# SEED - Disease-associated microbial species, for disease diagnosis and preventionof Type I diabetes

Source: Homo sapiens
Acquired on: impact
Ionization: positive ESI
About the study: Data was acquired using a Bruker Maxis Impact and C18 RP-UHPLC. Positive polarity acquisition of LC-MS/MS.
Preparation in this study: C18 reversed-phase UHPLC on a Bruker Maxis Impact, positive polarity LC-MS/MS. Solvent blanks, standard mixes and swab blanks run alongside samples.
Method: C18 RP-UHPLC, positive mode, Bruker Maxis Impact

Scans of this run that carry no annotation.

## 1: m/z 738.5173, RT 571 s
736.534|100%
735.496|59%
735.996|43%
621.418|31%
738.511|28%
447.295|27%
389.255|24%
679.462|23%
117.091|22%
563.380|21%
496.331|17%
467.312|17%
505.339|15%
409.269|15%
438.286|14%
438.794|13%
380.244|13%
175.135|12%
680.463|12%
736.993|12%
554.376|11%
157.124|11%

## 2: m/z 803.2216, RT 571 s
803.226|100%
801.480|8%
800.596|7%
801.591|6%
736.531|6%
799.589|6%
737.539|3%
525.856|3%
501.341|3%
496.330|3%
467.311|2%
505.330|2%
738.521|2%
800.542|2%
365.135|2%
732.658|2%
554.371|2%
795.537|2%
525.355|2%
157.103|2%
554.882|2%
409.269|2%

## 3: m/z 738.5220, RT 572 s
736.536|100%
735.494|51%
735.997|37%
679.463|28%
447.294|27%
438.289|22%
467.316|22%
738.515|22%
563.376|21%
621.420|21%
525.358|19%
117.091|18%
389.254|18%
409.268|17%
496.333|17%
554.371|17%
505.339|16%
380.747|13%
175.135|12%
157.123|12%
233.178|11%
380.248|11%

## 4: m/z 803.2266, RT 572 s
803.226|100%
799.588|5%
801.547|4%
800.598|4%
736.531|3%
389.255|3%
447.292|3%
800.520|2%
583.396|2%
737.505|2%
467.312|2%
505.334|2%
365.140|2%
366.141|2%
525.851|2%
186.127|2%
496.841|2%
438.792|2%
175.134|2%
409.266|1%
501.339|1%
583.891|1%

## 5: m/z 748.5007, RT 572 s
725.836|100%
725.502|88%
726.170|67%
726.503|32%
745.181|13%
745.532|13%
726.839|12%
744.847|9%
678.606|8%
746.555|7%
679.612|5%
727.172|5%
726.103|4%
746.446|4%

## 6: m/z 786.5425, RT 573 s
786.544|100%
783.593|4%
783.546|4%
784.596|3%
783.879|2%
757.519|2%
365.141|1%
784.214|1%
756.511|1%
758.029|1%
505.334|1%
757.018|1%
337.101|1%
679.458|1%
117.091|1%
447.292|1%
784.992|1%
186.125|1%
157.103|1%
563.373|1%
338.110|1%
233.176|1%

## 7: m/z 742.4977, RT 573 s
742.500|100%
739.568|20%
725.503|16%
740.575|9%
725.838|8%
740.522|5%
737.506|4%
447.299|4%
621.425|3%
678.601|3%
738.506|3%
719.491|3%
389.252|3%
496.832|3%
679.471|3%
313.200|3%
726.171|3%
563.378|3%
467.813|3%
175.136|3%
438.291|2%
564.386|2%

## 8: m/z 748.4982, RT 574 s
725.837|100%
725.502|91%
726.169|68%
726.505|31%
726.839|15%
744.845|10%
745.186|9%
745.526|9%
678.600|6%
725.430|5%
679.601|4%

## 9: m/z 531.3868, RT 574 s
531.389|100%
529.367|7%
158.965|7%
129.991|5%
529.415|4%

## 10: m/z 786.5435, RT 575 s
786.543|100%
783.598|2%
784.603|1%
365.137|1%
783.549|1%
679.465|1%
117.091|1%
505.336|1%
175.133|1%
621.418|1%
563.379|1%
783.880|1%
447.296|1%
186.127|1%
784.207|1%
389.254|1%
233.175|1%

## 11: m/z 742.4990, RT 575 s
742.499|100%
739.571|22%
725.503|15%
725.837|13%
740.575|10%
739.510|7%
621.421|7%
447.297|6%
505.334|5%
389.254|5%
622.421|4%
740.494|4%
726.172|4%
438.289|4%
678.597|3%
680.472|3%
679.462|3%
738.505|3%
737.500|3%
525.855|3%
563.373|3%
564.383|3%

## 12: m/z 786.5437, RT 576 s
786.544|100%
447.296|1%
783.598|1%
505.338|1%
389.252|1%
621.420|1%
563.379|1%
679.464|1%
175.134|1%
784.603|1%
117.092|1%

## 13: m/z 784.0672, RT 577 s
447.294|100%
679.463|74%
389.253|68%
505.336|63%
621.420|61%
563.378|59%
117.091|51%
737.505|47%
175.134|42%
186.125|40%
365.136|38%
157.105|29%
313.202|29%
781.582|28%
233.176|27%
331.210|25%
680.469|25%
622.425|25%
503.321|24%
506.340|23%
448.295|23%
726.171|23%

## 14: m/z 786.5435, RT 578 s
786.544|100%
447.294|1%
563.378|1%
505.338|1%
621.420|1%
389.251|1%
783.593|1%

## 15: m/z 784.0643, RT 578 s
447.296|100%
563.378|86%
389.251|73%
505.335|66%
621.419|64%
117.090|52%
679.462|49%
186.126|47%
175.134|46%
737.503|46%
157.105|32%
331.212|30%
233.176|28%
157.122|27%
115.075|26%
680.465|25%
725.831|24%
564.383|24%
445.280|23%
365.138|21%
448.299|21%
313.201|21%

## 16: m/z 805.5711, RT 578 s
803.226|100%
802.892|79%
803.562|76%
803.895|39%
505.336|11%
389.253|11%
117.092|10%
447.296|10%
175.134|9%
563.377|9%
186.124|8%
621.423|7%
233.175|6%
679.462|6%
737.506|6%
157.105|5%
313.200|4%
115.075|4%

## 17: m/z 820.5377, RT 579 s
786.544|100%
787.046|84%
787.547|47%
788.049|16%
785.538|9%
786.034|7%
788.550|5%

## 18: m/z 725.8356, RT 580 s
725.836|100%
467.312|2%
438.291|1%
496.331|1%
447.295|1%
409.266|1%
496.832|1%
679.465|1%
621.420|1%
117.090|1%
380.247|1%
505.334|1%
467.813|1%
554.377|1%
438.791|1%
351.225|1%
525.354|1%
389.252|1%
563.374|1%

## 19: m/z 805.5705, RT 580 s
803.226|100%
803.561|76%
802.891|72%
803.895|42%
447.296|12%
117.091|9%
563.375|9%
505.337|9%
175.134|9%
389.253|8%
621.420|7%
679.465|7%
186.125|7%
115.076|5%
157.104|5%
157.123|4%
233.177|4%

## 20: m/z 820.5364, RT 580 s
786.544|100%
787.045|79%
787.548|40%
788.048|17%
785.537|14%
786.039|7%

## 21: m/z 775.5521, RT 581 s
772.024|100%
772.526|79%
773.026|37%
773.526|30%
773.581|27%
447.299|24%
505.336|23%
389.251|23%
771.515|22%
563.380|16%
117.091|15%
726.502|15%
775.546|14%
621.417|14%
226.952|13%
175.133|12%
679.461|12%
737.506|11%
313.198|11%
157.106|11%
622.422|10%
186.125|10%

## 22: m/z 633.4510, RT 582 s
633.453|100%
226.952|63%
158.965|29%
211.095|20%
631.454|15%
630.501|12%
630.450|8%
445.342|8%
90.976|6%
322.870|4%

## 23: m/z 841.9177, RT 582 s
841.921|100%
839.564|13%
226.951|11%
838.572|9%
839.067|7%
430.914|4%
362.922|3%
838.454|3%
840.071|3%
438.294|2%
467.812|2%
839.487|2%
787.046|2%
158.964|2%
313.202|2%
409.267|2%
496.329|2%
795.544|2%
838.066|2%
612.419|2%
175.134|1%
554.371|1%

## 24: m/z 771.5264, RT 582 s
771.521|100%
725.842|20%
725.500|17%
769.527|16%
726.167|13%
769.439|10%
769.194|10%
226.955|10%
768.857|9%
726.503|9%
769.935|6%
770.026|4%
769.861|4%
726.843|3%
768.522|3%
563.380|3%
362.928|3%
621.416|3%
117.091|3%
679.464|3%
337.110|2%
505.334|2%

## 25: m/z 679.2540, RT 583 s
365.139|100%
337.106|48%
366.140|25%
338.110|10%
367.143|4%

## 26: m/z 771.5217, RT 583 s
771.521|100%
725.834|14%
725.499|12%
769.194|11%
769.524|11%
769.436|9%
768.857|9%
769.934|9%
226.952|8%
726.171|5%
769.577|5%
726.503|4%
769.867|4%
768.516|3%
337.104|3%
505.326|2%
745.180|2%
749.021|2%
726.850|2%
563.380|2%
745.515|2%
331.213|2%

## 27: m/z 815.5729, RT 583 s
815.566|100%
786.545|24%
787.047|12%
785.535|7%
813.458|5%
786.043|5%
787.550|4%
813.961|3%
813.606|3%
678.601|3%
813.575|3%
795.551|3%
812.543|3%
467.314|2%
621.422|2%
117.093|2%
496.331|2%
554.381|2%
525.355|2%
796.561|2%
438.289|2%
389.252|2%

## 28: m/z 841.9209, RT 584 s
841.922|100%
839.570|14%
838.562|10%
839.063|8%
838.467|6%
226.954|6%
839.471|5%
838.081|3%
362.929|3%
525.350|2%
840.061|2%
467.315|2%
787.041|2%
409.279|2%
438.284|2%
496.326|2%
813.454|2%
430.918|1%
679.458|1%
505.341|1%
771.526|1%
803.564|1%

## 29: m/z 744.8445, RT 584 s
725.836|100%
725.502|88%
726.170|59%
744.848|47%
726.503|27%
741.587|27%
742.590|18%
678.601|10%
726.840|9%
742.512|6%

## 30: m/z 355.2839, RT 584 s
355.284|100%
90.977|11%
80.947|6%
158.967|5%
